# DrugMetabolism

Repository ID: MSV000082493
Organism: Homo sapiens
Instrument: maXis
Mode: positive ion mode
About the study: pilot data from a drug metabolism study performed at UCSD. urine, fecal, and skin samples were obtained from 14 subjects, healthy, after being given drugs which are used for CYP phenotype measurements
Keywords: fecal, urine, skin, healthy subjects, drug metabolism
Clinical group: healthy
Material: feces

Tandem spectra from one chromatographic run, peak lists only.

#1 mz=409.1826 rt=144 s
409.1869 | 1.000
407.1848 | 0.259
266.1527 | 0.107
260.0495 | 0.104
406.9983 | 0.100
336.0917 | 0.078
319.8135 | 0.068
380.8698 | 0.068
258.0857 | 0.065
285.9892 | 0.065

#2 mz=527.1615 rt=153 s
525.2887 | 1.000
527.1558 | 0.162
249.0654 | 0.090
157.1041 | 0.070
137.0578 | 0.066
138.0613 | 0.062
232.0537 | 0.062
403.9817 | 0.058
363.4465 | 0.056
436.1883 | 0.056

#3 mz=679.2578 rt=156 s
365.1367 | 1.000
337.1052 | 0.628
366.1379 | 0.234
338.1048 | 0.167
616.5525 | 0.044
533.2861 | 0.043
367.3622 | 0.039
133.0659 | 0.037
588.0454 | 0.037
338.0710 | 0.036

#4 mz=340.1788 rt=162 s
338.1096 | 1.000
340.1791 | 0.342
163.0714 | 0.113
197.0480 | 0.060
291.9521 | 0.051
338.2003 | 0.041
127.1086 | 0.037
240.0789 | 0.037
337.1714 | 0.032
331.2027 | 0.031

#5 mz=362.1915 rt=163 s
362.1915 | 1.000
163.0746 | 0.125
181.0515 | 0.088
179.0836 | 0.082
197.0339 | 0.082
211.1309 | 0.082
260.1086 | 0.076
133.0857 | 0.071
177.0482 | 0.068
221.0741 | 0.068

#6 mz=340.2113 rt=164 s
338.1091 | 1.000
163.0752 | 0.167
336.0955 | 0.039
313.2020 | 0.036
101.0559 | 0.034
124.0768 | 0.033
172.0740 | 0.032
312.1900 | 0.030
84.0786 | 0.029
311.1849 | 0.029

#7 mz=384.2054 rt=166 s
384.2035 | 1.000
242.1195 | 0.073
291.0938 | 0.073
381.6974 | 0.073
335.9842 | 0.068
364.2336 | 0.068
275.1340 | 0.061
287.0017 | 0.055
371.9136 | 0.055
197.0485 | 0.054

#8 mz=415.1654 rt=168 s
415.1614 | 1.000
245.0684 | 0.344
263.0775 | 0.259
227.0531 | 0.220
177.1100 | 0.113
264.0861 | 0.088
413.2011 | 0.088
133.0821 | 0.077
220.0356 | 0.073
171.0295 | 0.070

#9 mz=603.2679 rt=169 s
415.1654 | 1.000
416.1702 | 0.427
121.8827 | 0.219
263.0809 | 0.197
245.0727 | 0.136
227.0507 | 0.112
433.1756 | 0.104
417.1720 | 0.102
365.1271 | 0.095
405.8900 | 0.095

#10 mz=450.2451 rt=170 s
450.2464 | 1.000
89.0532 | 0.050
447.7365 | 0.050
441.5352 | 0.034
443.1078 | 0.033
405.1355 | 0.031
439.7557 | 0.031
152.1099 | 0.030
166.0874 | 0.030
181.0639 | 0.030

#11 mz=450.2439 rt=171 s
450.2452 | 1.000
265.9496 | 0.110
157.0827 | 0.104
334.0968 | 0.104
375.1088 | 0.102
447.2299 | 0.082
270.8573 | 0.069
308.0947 | 0.067
182.9924 | 0.065
442.6684 | 0.065

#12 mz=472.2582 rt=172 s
472.2566 | 1.000
469.8023 | 0.111
470.2489 | 0.081
210.1057 | 0.066
273.0266 | 0.064
188.1018 | 0.056
214.0255 | 0.056
414.0190 | 0.056
297.1624 | 0.055
309.0363 | 0.055

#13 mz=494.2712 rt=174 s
494.2710 | 1.000
491.2589 | 0.163
151.0382 | 0.136
491.7645 | 0.136
492.2489 | 0.104
282.8813 | 0.088
308.0362 | 0.077
387.3059 | 0.075
483.7624 | 0.075
468.8951 | 0.069

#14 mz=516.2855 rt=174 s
516.2820 | 1.000
210.1141 | 0.190
211.1694 | 0.118
487.5614 | 0.115
505.7954 | 0.074
513.2582 | 0.074
513.7816 | 0.070
491.5528 | 0.068
249.1855 | 0.066
514.2689 | 0.066

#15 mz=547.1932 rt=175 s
337.1059 | 1.000
338.1083 | 0.210
233.0776 | 0.105
339.1133 | 0.032
234.0845 | 0.016

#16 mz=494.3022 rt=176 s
303.0323 | 1.000
267.0544 | 0.810
459.1327 | 0.478
285.0254 | 0.417
285.0671 | 0.356
178.9940 | 0.243
133.0900 | 0.157
305.0277 | 0.157
301.0929 | 0.144
460.1269 | 0.135

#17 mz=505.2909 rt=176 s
295.0490 | 1.000
313.0579 | 0.467
285.0638 | 0.242
314.0690 | 0.236
296.0522 | 0.234
317.0684 | 0.144
233.0763 | 0.125
305.0337 | 0.098
151.0412 | 0.095
177.1061 | 0.095

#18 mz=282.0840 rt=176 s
282.0843 | 1.000
149.0598 | 0.240
267.0579 | 0.236
215.0191 | 0.185
187.0105 | 0.161
259.0338 | 0.147
140.0684 | 0.116
252.0773 | 0.110
245.1507 | 0.106
162.9704 | 0.096

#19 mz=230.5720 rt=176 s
105.0294 | 1.000
197.0125 | 0.278
149.0569 | 0.273
207.0569 | 0.263
178.9980 | 0.204
215.0217 | 0.165
163.0272 | 0.145
225.0588 | 0.130
150.0600 | 0.123
181.0341 | 0.113

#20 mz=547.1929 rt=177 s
337.1054 | 1.000
338.1097 | 0.247
233.0790 | 0.109
234.0765 | 0.024
339.1031 | 0.023
254.1469 | 0.015
545.3126 | 0.012
340.1158 | 0.011

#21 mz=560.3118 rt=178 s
560.3163 | 1.000
265.1660 | 0.358
525.1840 | 0.156
89.0544 | 0.138
177.1145 | 0.135
243.1471 | 0.119
221.1366 | 0.110
337.1143 | 0.110
451.0781 | 0.110
471.0919 | 0.110

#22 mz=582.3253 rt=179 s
582.3211 | 1.000
337.1034 | 0.203
579.8234 | 0.149
167.0701 | 0.139
580.0530 | 0.133
204.0751 | 0.123
177.1060 | 0.108
206.9948 | 0.108
448.2538 | 0.108
188.1030 | 0.104

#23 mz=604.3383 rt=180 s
604.3389 | 1.000
601.8655 | 0.141
601.3213 | 0.126
364.0935 | 0.123
602.3474 | 0.111
133.9787 | 0.106
308.1266 | 0.103
317.6744 | 0.103
516.5970 | 0.093
559.0841 | 0.093

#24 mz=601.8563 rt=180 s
593.8435 | 1.000
337.1012 | 0.935
443.0284 | 0.848
580.7600 | 0.739
373.1252 | 0.717
527.2107 | 0.717
433.1182 | 0.696
551.2136 | 0.696
291.1490 | 0.674
397.2388 | 0.652

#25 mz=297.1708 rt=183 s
126.0882 | 1.000
297.1679 | 0.773
286.1609 | 0.185
84.0847 | 0.150
125.0818 | 0.147
267.1707 | 0.144
124.0675 | 0.138
279.1419 | 0.124
127.0921 | 0.118
159.1208 | 0.097

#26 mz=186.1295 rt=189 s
163.1137 | 1.000
181.1274 | 0.332
145.1001 | 0.238
186.1282 | 0.229
127.0915 | 0.192
79.0174 | 0.156
181.9508 | 0.128
135.0782 | 0.073
105.0251 | 0.061
120.9394 | 0.061

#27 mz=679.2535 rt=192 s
365.1340 | 1.000
337.1055 | 0.395
366.1396 | 0.235
338.1046 | 0.172
367.1410 | 0.092
655.6909 | 0.059
488.2464 | 0.058
364.1513 | 0.047
349.0504 | 0.043
647.5898 | 0.043

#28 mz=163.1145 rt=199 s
105.0305 | 1.000
163.1132 | 0.894
149.0696 | 0.706
140.0584 | 0.553
153.0651 | 0.471
161.0698 | 0.447
108.0666 | 0.306
137.0587 | 0.282
145.1037 | 0.282
75.0206 | 0.271

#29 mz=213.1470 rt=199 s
213.1450 | 1.000
105.0262 | 0.102
198.0161 | 0.086
157.0862 | 0.073
172.9487 | 0.070
143.1461 | 0.067
149.0569 | 0.067
191.7865 | 0.065
151.0594 | 0.062
171.0158 | 0.051

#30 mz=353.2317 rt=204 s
353.2318 | 1.000
351.2122 | 0.078
331.0622 | 0.061
95.0755 | 0.031
279.2083 | 0.030
342.0067 | 0.030
351.1108 | 0.030
248.0024 | 0.028
179.0996 | 0.026
340.0004 | 0.026

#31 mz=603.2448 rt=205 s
365.1348 | 1.000
261.1091 | 0.345
366.1436 | 0.245
303.1687 | 0.077
449.0561 | 0.055
337.1006 | 0.053
556.6359 | 0.051
262.1096 | 0.047
260.1179 | 0.045
516.2321 | 0.044

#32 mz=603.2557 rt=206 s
365.1358 | 1.000
366.1400 | 0.225
261.1085 | 0.179
243.1171 | 0.048
262.1070 | 0.042
462.2808 | 0.042
303.1818 | 0.041
213.1152 | 0.040
418.0730 | 0.039
492.4711 | 0.039

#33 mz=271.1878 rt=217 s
271.1891 | 1.000
215.0606 | 0.081
243.0745 | 0.078
261.0720 | 0.078
215.0834 | 0.072
231.9756 | 0.070
229.0741 | 0.052
178.0064 | 0.046

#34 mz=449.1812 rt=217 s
449.1780 | 1.000
223.0394 | 0.082
233.0938 | 0.075
234.9214 | 0.073
341.1896 | 0.073
343.1172 | 0.068
197.0147 | 0.066
407.0569 | 0.066
262.0617 | 0.055
271.1923 | 0.055

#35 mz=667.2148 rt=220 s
353.0989 | 1.000
337.1049 | 0.494
354.1020 | 0.172
338.1075 | 0.078
355.1078 | 0.053
550.0509 | 0.023
432.6543 | 0.022
665.3529 | 0.022
309.2114 | 0.021
596.3063 | 0.021

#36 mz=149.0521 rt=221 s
105.0303 | 1.000
96.0165 | 0.705
132.0973 | 0.328
103.0264 | 0.311

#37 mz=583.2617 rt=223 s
297.1178 | 1.000
287.1614 | 0.663
561.9523 | 0.627
463.1922 | 0.506
523.2184 | 0.482
496.5926 | 0.470
323.6747 | 0.458
558.0028 | 0.458
517.1804 | 0.373
243.0858 | 0.349

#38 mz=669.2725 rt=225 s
337.1053 | 1.000
353.0992 | 0.901
669.2762 | 0.347
650.1577 | 0.112
275.0834 | 0.101
354.0959 | 0.093
355.2604 | 0.091
338.1145 | 0.083
430.1037 | 0.080
264.9691 | 0.077

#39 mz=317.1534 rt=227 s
149.0584 | 1.000
150.0600 | 0.255
180.1023 | 0.118
105.0302 | 0.089
302.2513 | 0.049
298.1602 | 0.044
255.0267 | 0.032
280.2332 | 0.031
242.0735 | 0.028
223.0457 | 0.026

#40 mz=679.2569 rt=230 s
365.1369 | 1.000
337.1053 | 0.664
366.1441 | 0.203
338.1085 | 0.149
567.0506 | 0.068
133.9741 | 0.064
217.7914 | 0.064
344.0405 | 0.064
385.1136 | 0.064
490.3131 | 0.064

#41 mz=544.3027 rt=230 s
162.1105 | 1.000
337.1071 | 0.326
544.3076 | 0.275
353.2029 | 0.155
327.2021 | 0.149
116.0745 | 0.117
485.2475 | 0.108
535.2828 | 0.101
311.1395 | 0.098
233.0860 | 0.095

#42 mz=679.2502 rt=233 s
365.1376 | 1.000
337.1049 | 0.636
366.1399 | 0.254
338.1102 | 0.093
367.1253 | 0.057
353.2024 | 0.056
600.1556 | 0.051
508.2082 | 0.043
622.0415 | 0.041
387.4371 | 0.039

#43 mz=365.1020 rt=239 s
365.1049 | 1.000
347.2033 | 0.143
149.0485 | 0.132
316.9496 | 0.117
280.9958 | 0.113
346.2098 | 0.113
363.2037 | 0.113
245.2069 | 0.109
313.0892 | 0.109
237.0518 | 0.102

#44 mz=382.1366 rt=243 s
382.1393 | 1.000
184.0745 | 0.231
276.2101 | 0.231
362.9905 | 0.231
309.1729 | 0.216
253.0582 | 0.202
317.0565 | 0.187
127.0382 | 0.172
201.9871 | 0.172
310.0054 | 0.157

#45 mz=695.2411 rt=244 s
381.1320 | 1.000
337.1097 | 0.269
382.1380 | 0.254
693.3835 | 0.115
192.1145 | 0.074
335.2266 | 0.074
495.0129 | 0.074
289.9389 | 0.072
421.9413 | 0.072
492.9038 | 0.070

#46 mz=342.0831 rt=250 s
149.0587 | 1.000
283.0265 | 0.946
105.0303 | 0.844
238.9980 | 0.191
342.0817 | 0.180
265.0168 | 0.159
163.0743 | 0.137
284.0302 | 0.129
150.0601 | 0.108
285.0276 | 0.090

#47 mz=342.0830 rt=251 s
149.0579 | 1.000
105.0303 | 0.764
283.0261 | 0.750
342.0831 | 0.231
265.0152 | 0.223
238.9987 | 0.149
340.1159 | 0.129
284.0305 | 0.121
163.0740 | 0.116
220.9914 | 0.098

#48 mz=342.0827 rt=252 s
149.0581 | 1.000
283.0271 | 0.963
105.0315 | 0.804
238.9990 | 0.280
265.0168 | 0.242
342.0830 | 0.211
340.1159 | 0.190
285.0273 | 0.179
106.0339 | 0.167
150.0593 | 0.124

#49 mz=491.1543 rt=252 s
334.0961 | 1.000
335.1015 | 0.114
149.0573 | 0.054
475.1098 | 0.037
371.0807 | 0.022
476.1048 | 0.019
249.0427 | 0.013
273.0798 | 0.013
389.0845 | 0.011
372.0854 | 0.010

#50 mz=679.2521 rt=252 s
365.1364 | 1.000
337.1040 | 0.474
366.1396 | 0.302
338.1076 | 0.169
367.1393 | 0.061
365.1791 | 0.053
485.0305 | 0.020
367.2505 | 0.020
497.0873 | 0.019
579.6835 | 0.019

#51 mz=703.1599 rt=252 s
407.0597 | 1.000
408.0611 | 0.394
409.0501 | 0.384
703.1700 | 0.247
337.1068 | 0.236
365.1316 | 0.233
389.0492 | 0.219
249.0417 | 0.212
286.0699 | 0.127
390.0518 | 0.123

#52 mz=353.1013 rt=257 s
233.0799 | 1.000
353.1023 | 0.934
234.0790 | 0.189
331.3025 | 0.129
351.2117 | 0.119
161.1326 | 0.060
143.0088 | 0.047
157.0070 | 0.044
237.0879 | 0.044
313.2950 | 0.044

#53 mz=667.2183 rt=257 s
337.1060 | 1.000
338.1073 | 0.224
353.0990 | 0.101
339.1005 | 0.076
533.2913 | 0.071
365.1523 | 0.063
355.1192 | 0.061
371.2346 | 0.061
665.4214 | 0.053
354.0283 | 0.051

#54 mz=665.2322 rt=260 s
351.1224 | 1.000
337.1084 | 0.428
352.1240 | 0.271
656.8240 | 0.125
338.1086 | 0.109
351.1638 | 0.089
431.8972 | 0.068
617.7801 | 0.068
339.2160 | 0.066
289.1609 | 0.058

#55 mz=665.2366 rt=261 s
337.1041 | 1.000
351.1224 | 0.988
352.1289 | 0.251
338.1076 | 0.181
339.1112 | 0.085
663.1781 | 0.046
527.7200 | 0.043
337.1936 | 0.041
544.9518 | 0.038
266.2842 | 0.035

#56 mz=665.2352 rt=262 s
337.1057 | 1.000
351.1189 | 0.864
338.1112 | 0.279
352.1265 | 0.248
663.3604 | 0.105
663.3868 | 0.102
633.0749 | 0.095
622.0101 | 0.079
502.0788 | 0.074
498.0825 | 0.072

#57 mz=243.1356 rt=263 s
243.1368 | 1.000
154.9593 | 0.103
225.1129 | 0.090
171.1026 | 0.077
158.0574 | 0.074

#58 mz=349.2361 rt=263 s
349.2359 | 1.000
192.1184 | 0.049
302.1632 | 0.038
115.9420 | 0.037
201.1145 | 0.037
269.1695 | 0.031
133.0914 | 0.029
247.2136 | 0.026
119.0424 | 0.024
327.1819 | 0.024

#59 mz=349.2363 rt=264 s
349.2345 | 1.000
311.1370 | 0.071
181.0041 | 0.058
257.0748 | 0.044
181.0819 | 0.040
306.1999 | 0.040
269.2357 | 0.038
319.1714 | 0.038
347.2558 | 0.038
262.9008 | 0.036

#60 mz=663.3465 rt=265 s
337.1063 | 1.000
338.1116 | 0.176
346.1789 | 0.147
345.1685 | 0.138
349.2303 | 0.114
393.6913 | 0.087
223.0910 | 0.075
605.2405 | 0.072
339.1943 | 0.070
400.0251 | 0.070

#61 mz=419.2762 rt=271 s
419.2785 | 1.000
417.2661 | 0.188
335.1820 | 0.095
95.0816 | 0.093
316.8477 | 0.075
304.9264 | 0.070
313.0692 | 0.070
316.2061 | 0.068
417.7682 | 0.068
223.0418 | 0.062

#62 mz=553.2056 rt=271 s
553.2028 | 1.000
149.0592 | 0.146
551.3221 | 0.135
551.5674 | 0.124
333.0970 | 0.100
550.6320 | 0.079
551.6563 | 0.079
549.8526 | 0.051
177.1108 | 0.048
449.8939 | 0.048

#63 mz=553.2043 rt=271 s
553.2037 | 1.000
551.3218 | 0.240
551.6572 | 0.169
333.0907 | 0.099
149.0597 | 0.085
551.5613 | 0.070
544.3029 | 0.057
89.0587 | 0.038
198.7862 | 0.035
388.3124 | 0.033

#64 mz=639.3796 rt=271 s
639.3787 | 1.000
133.0824 | 0.174
337.1020 | 0.108
248.2173 | 0.103
637.3703 | 0.103
637.7263 | 0.088
636.4290 | 0.083
175.0912 | 0.076
456.3372 | 0.074
89.0639 | 0.064

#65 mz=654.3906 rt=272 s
337.1060 | 1.000
654.3815 | 0.491
338.1091 | 0.315
652.7284 | 0.060
651.3279 | 0.057
166.0905 | 0.047
652.3959 | 0.046
335.1704 | 0.039
517.2988 | 0.036
651.4382 | 0.035

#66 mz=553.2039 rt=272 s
553.2043 | 1.000
551.3234 | 0.199
551.6587 | 0.089
388.3059 | 0.053
333.0999 | 0.049
550.3137 | 0.036
551.2224 | 0.036
177.1098 | 0.034
550.6440 | 0.032
89.0547 | 0.029

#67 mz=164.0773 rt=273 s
105.0306 | 1.000
164.0768 | 0.428
106.0354 | 0.112
77.0386 | 0.018
95.0447 | 0.016

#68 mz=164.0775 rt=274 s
105.0303 | 1.000
164.0786 | 0.369
106.0337 | 0.085

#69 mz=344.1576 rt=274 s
163.0741 | 1.000
105.0302 | 0.148
164.0781 | 0.107

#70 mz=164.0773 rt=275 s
105.0304 | 1.000
164.0779 | 0.332
106.0341 | 0.142
109.0964 | 0.013
107.0333 | 0.011

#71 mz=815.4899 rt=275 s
815.4866 | 1.000
813.0054 | 0.154
813.5101 | 0.124
812.4730 | 0.053
221.1366 | 0.033
177.1096 | 0.028
782.9776 | 0.023
133.0833 | 0.019
495.2524 | 0.018
595.3430 | 0.017

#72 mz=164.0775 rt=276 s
105.0303 | 1.000
164.0770 | 0.353
106.0335 | 0.095

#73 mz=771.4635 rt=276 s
771.4608 | 1.000
768.9733 | 0.130
769.4836 | 0.090
133.0820 | 0.065
177.1111 | 0.045
365.1394 | 0.035
427.1119 | 0.035
89.0559 | 0.031
768.4435 | 0.024
175.0969 | 0.023

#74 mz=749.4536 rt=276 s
749.4480 | 1.000
746.9712 | 0.112
747.4727 | 0.112
133.0837 | 0.059
221.1372 | 0.047
177.1121 | 0.045
746.4353 | 0.042
89.0569 | 0.035
291.2340 | 0.029
243.1526 | 0.022

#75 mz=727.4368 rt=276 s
727.4348 | 1.000
724.9576 | 0.128
725.4548 | 0.113
133.0849 | 0.044
177.1117 | 0.033
89.0551 | 0.025
221.1379 | 0.024
291.2342 | 0.022
243.1508 | 0.020
724.4230 | 0.016

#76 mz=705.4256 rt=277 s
365.1367 | 1.000
366.1398 | 0.194
705.4210 | 0.147
367.1433 | 0.017
702.9430 | 0.014
703.4429 | 0.012

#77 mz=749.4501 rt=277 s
749.4493 | 1.000
746.9689 | 0.100
747.4709 | 0.099
133.0832 | 0.064
291.2310 | 0.036
221.1390 | 0.032
89.0557 | 0.032
243.1562 | 0.018
177.1127 | 0.016
451.2322 | 0.016

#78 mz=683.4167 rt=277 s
683.4091 | 1.000
366.1405 | 0.172
365.1383 | 0.157
680.9313 | 0.091
133.0838 | 0.071
337.1061 | 0.059
89.0573 | 0.050
338.1083 | 0.047
681.4252 | 0.039
291.2312 | 0.036

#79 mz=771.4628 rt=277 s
771.4604 | 1.000
769.4808 | 0.135
768.9828 | 0.115
133.0815 | 0.105
365.1346 | 0.030
85.0975 | 0.021
144.0793 | 0.021
232.1272 | 0.020
768.4519 | 0.020
291.2285 | 0.018

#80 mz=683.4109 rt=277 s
683.4081 | 1.000
680.9305 | 0.107
366.1396 | 0.095
681.4330 | 0.082
365.1355 | 0.081
133.0837 | 0.052
177.1124 | 0.032
89.0555 | 0.029
338.1101 | 0.025
337.1007 | 0.022

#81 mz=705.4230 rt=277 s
705.4210 | 1.000
365.1367 | 0.670
366.1389 | 0.105
703.4425 | 0.069
702.9498 | 0.068
133.0837 | 0.046
177.1101 | 0.034
89.0560 | 0.025
702.4175 | 0.018
291.2413 | 0.017

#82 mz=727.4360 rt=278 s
727.4344 | 1.000
724.9530 | 0.129
725.4584 | 0.070
133.0833 | 0.045
89.0566 | 0.030
177.1137 | 0.029
166.0890 | 0.019
716.9471 | 0.019
724.4226 | 0.018
291.2331 | 0.017

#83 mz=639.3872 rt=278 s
639.3818 | 1.000
636.9031 | 0.068
133.0824 | 0.056
177.1107 | 0.052
89.0558 | 0.033
637.3995 | 0.031
636.3794 | 0.029
221.1359 | 0.024
291.2297 | 0.021
339.1600 | 0.018

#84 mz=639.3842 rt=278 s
639.3817 | 1.000
636.9045 | 0.076
637.4086 | 0.052
133.0836 | 0.040
177.1113 | 0.032
221.1369 | 0.029
636.3783 | 0.024
89.0565 | 0.021
339.1588 | 0.020
628.3896 | 0.018

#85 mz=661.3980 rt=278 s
661.3952 | 1.000
658.9144 | 0.076
659.4208 | 0.056
133.0826 | 0.049
365.1361 | 0.026
177.1111 | 0.020
155.0971 | 0.018
166.0862 | 0.017
124.0778 | 0.017
89.0565 | 0.017

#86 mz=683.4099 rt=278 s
683.4084 | 1.000
680.9327 | 0.102
681.4316 | 0.073
365.1363 | 0.061
366.1405 | 0.058
133.0844 | 0.029
367.1437 | 0.027
89.0565 | 0.027
680.4031 | 0.025
291.2338 | 0.024

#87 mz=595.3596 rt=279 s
595.3566 | 1.000
133.0831 | 0.057
177.1133 | 0.035
592.3436 | 0.032
291.2308 | 0.029
89.0561 | 0.024
593.3862 | 0.024
592.8785 | 0.016
592.8495 | 0.016
121.0620 | 0.013

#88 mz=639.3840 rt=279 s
639.3829 | 1.000
636.9058 | 0.057
637.3962 | 0.053
133.0831 | 0.031
155.0973 | 0.030
177.1113 | 0.023
636.3723 | 0.023
337.1031 | 0.021
628.3827 | 0.020
89.0560 | 0.018

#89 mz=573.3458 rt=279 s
573.3433 | 1.000
133.0827 | 0.048
571.3709 | 0.046
570.3406 | 0.041
89.0560 | 0.035
570.8657 | 0.028
291.2359 | 0.026
121.0627 | 0.025
177.1119 | 0.024
221.1367 | 0.021

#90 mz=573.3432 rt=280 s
573.3433 | 1.000
133.0831 | 0.047
571.3724 | 0.041
570.8599 | 0.037
571.3422 | 0.036
177.1084 | 0.028
571.0020 | 0.028
570.6728 | 0.027
89.0560 | 0.026
562.3478 | 0.024

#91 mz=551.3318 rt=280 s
551.3291 | 1.000
133.0815 | 0.054
549.3577 | 0.042
177.1103 | 0.032
165.0909 | 0.024
291.2303 | 0.021
89.0566 | 0.021
549.3269 | 0.020
166.0967 | 0.018
548.8423 | 0.017

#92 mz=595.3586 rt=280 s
595.3566 | 1.000
302.1598 | 0.066
133.0856 | 0.037
593.3721 | 0.037
291.2324 | 0.025
127.1420 | 0.025
301.1671 | 0.023
291.2169 | 0.022
593.3266 | 0.022
592.3116 | 0.021

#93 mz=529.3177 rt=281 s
529.3184 | 1.000
526.6467 | 0.094
89.0565 | 0.080
133.0828 | 0.065
526.8154 | 0.039
527.3065 | 0.039
526.9775 | 0.034
221.1349 | 0.029
199.1210 | 0.025
455.7740 | 0.023

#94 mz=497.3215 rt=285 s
497.3192 | 1.000
89.0553 | 0.066
494.3112 | 0.059
495.3143 | 0.050
133.0827 | 0.044
177.1119 | 0.044
494.8131 | 0.039
155.0981 | 0.033
85.0969 | 0.031
221.1354 | 0.030

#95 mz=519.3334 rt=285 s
517.3717 | 1.000
519.3322 | 0.598
133.0843 | 0.033
516.3303 | 0.015
417.2558 | 0.014
175.0954 | 0.013
516.3769 | 0.010

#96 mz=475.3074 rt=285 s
473.3451 | 1.000
475.3066 | 0.613
133.0829 | 0.039
177.1093 | 0.032
221.1414 | 0.023
427.3174 | 0.020
199.1234 | 0.019
89.0530 | 0.017
127.1495 | 0.014
472.2835 | 0.012

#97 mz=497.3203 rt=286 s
497.3205 | 1.000
89.0552 | 0.059
494.3102 | 0.042
495.3860 | 0.041
133.0844 | 0.031
117.0890 | 0.025
177.1117 | 0.024
99.1119 | 0.020
395.2302 | 0.020
486.3353 | 0.019

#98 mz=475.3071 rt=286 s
473.3459 | 1.000
475.3072 | 0.825
89.0552 | 0.039
133.0837 | 0.025
373.2115 | 0.016
85.0951 | 0.016
102.0648 | 0.016
472.8049 | 0.013
221.1397 | 0.013
472.3017 | 0.012

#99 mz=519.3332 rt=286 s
517.3716 | 1.000
519.3318 | 0.739
516.3225 | 0.024
177.1158 | 0.023
133.0848 | 0.019
99.1153 | 0.015
516.8462 | 0.014
417.2391 | 0.013
166.0867 | 0.012
508.8493 | 0.011

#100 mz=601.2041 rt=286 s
601.2043 | 1.000
283.2632 | 0.994
265.2532 | 0.252
284.2693 | 0.200
247.2402 | 0.101
381.0961 | 0.090
266.2563 | 0.053
479.1727 | 0.044
139.1077 | 0.035
199.1693 | 0.032

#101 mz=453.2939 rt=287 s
453.2932 | 1.000
133.0831 | 0.032
450.7881 | 0.030
155.0989 | 0.027
89.0544 | 0.026
450.2894 | 0.023
177.1112 | 0.019
451.3617 | 0.013
451.3008 | 0.013
99.1137 | 0.012

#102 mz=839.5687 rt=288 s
839.5689 | 1.000
835.6179 | 0.023
836.6299 | 0.010
837.5464 | 0.007
837.9784 | 0.005

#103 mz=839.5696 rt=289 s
839.5694 | 1.000
835.6108 | 0.024
836.6243 | 0.010
372.2203 | 0.005
793.4092 | 0.005

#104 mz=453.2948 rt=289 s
453.2935 | 1.000
133.0838 | 0.044
177.1095 | 0.022
450.7919 | 0.019
89.0553 | 0.017
166.0883 | 0.014
442.3000 | 0.014
80.0505 | 0.013
450.2850 | 0.013
199.1322 | 0.012

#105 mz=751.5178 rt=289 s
751.5173 | 1.000
748.5667 | 0.006

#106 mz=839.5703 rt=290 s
839.5704 | 1.000
835.6183 | 0.012
837.5500 | 0.007

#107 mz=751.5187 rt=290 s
751.5176 | 1.000
751.3647 | 0.006

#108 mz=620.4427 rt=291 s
620.4434 | 1.000
540.0066 | 0.096
477.9887 | 0.046
558.0165 | 0.033
475.9935 | 0.023
455.9869 | 0.022
393.9742 | 0.017

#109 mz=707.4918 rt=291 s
707.4911 | 1.000
703.5381 | 0.005

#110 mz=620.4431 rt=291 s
620.4431 | 1.000
540.0081 | 0.087
558.0169 | 0.045
477.9867 | 0.036
393.9738 | 0.028
455.9870 | 0.023
475.9912 | 0.019
413.9731 | 0.018

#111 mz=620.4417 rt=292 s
620.4428 | 1.000
540.0074 | 0.070
558.0167 | 0.032
477.9886 | 0.021
393.9725 | 0.019
331.9548 | 0.017

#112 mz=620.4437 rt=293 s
620.4423 | 1.000
540.0057 | 0.104
558.0176 | 0.048
393.9748 | 0.035
477.9904 | 0.029
321.2397 | 0.028
331.9523 | 0.022
455.9884 | 0.020
475.9927 | 0.019
290.9244 | 0.019

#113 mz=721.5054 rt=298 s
721.5060 | 1.000
365.1371 | 0.047
337.1106 | 0.027
385.1797 | 0.027
505.3586 | 0.019
366.1512 | 0.018
404.9972 | 0.018
633.5369 | 0.015
270.9810 | 0.015
365.2230 | 0.015

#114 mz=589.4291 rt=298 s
589.4289 | 1.000
587.4193 | 0.075
587.3462 | 0.044
411.3513 | 0.024
424.2300 | 0.021
309.0632 | 0.019
338.2412 | 0.017
337.0951 | 0.016
172.1454 | 0.016
409.3376 | 0.016

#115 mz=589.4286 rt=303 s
589.4286 | 1.000
409.3463 | 0.050
413.3748 | 0.035
587.3443 | 0.019
410.3394 | 0.016
165.0888 | 0.015
319.1565 | 0.014
191.1111 | 0.013
429.3628 | 0.013
587.5300 | 0.013

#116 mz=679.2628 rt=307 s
365.1393 | 1.000
337.1025 | 0.461
677.4785 | 0.427
366.1416 | 0.211
367.1396 | 0.096
339.1096 | 0.082
338.1144 | 0.074
573.2936 | 0.052
483.3634 | 0.048
676.3998 | 0.048

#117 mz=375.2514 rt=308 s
375.2547 | 1.000
149.0570 | 0.118
293.2356 | 0.103
331.3007 | 0.094
315.1802 | 0.074
315.3081 | 0.074
373.3503 | 0.074
293.9462 | 0.071
278.2279 | 0.068
243.1626 | 0.065

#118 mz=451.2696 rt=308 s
451.2701 | 1.000
449.3186 | 0.095
435.3717 | 0.088
161.1285 | 0.069
207.1395 | 0.059
417.3474 | 0.057
449.2730 | 0.055
384.2534 | 0.052
386.3484 | 0.050
387.3152 | 0.050
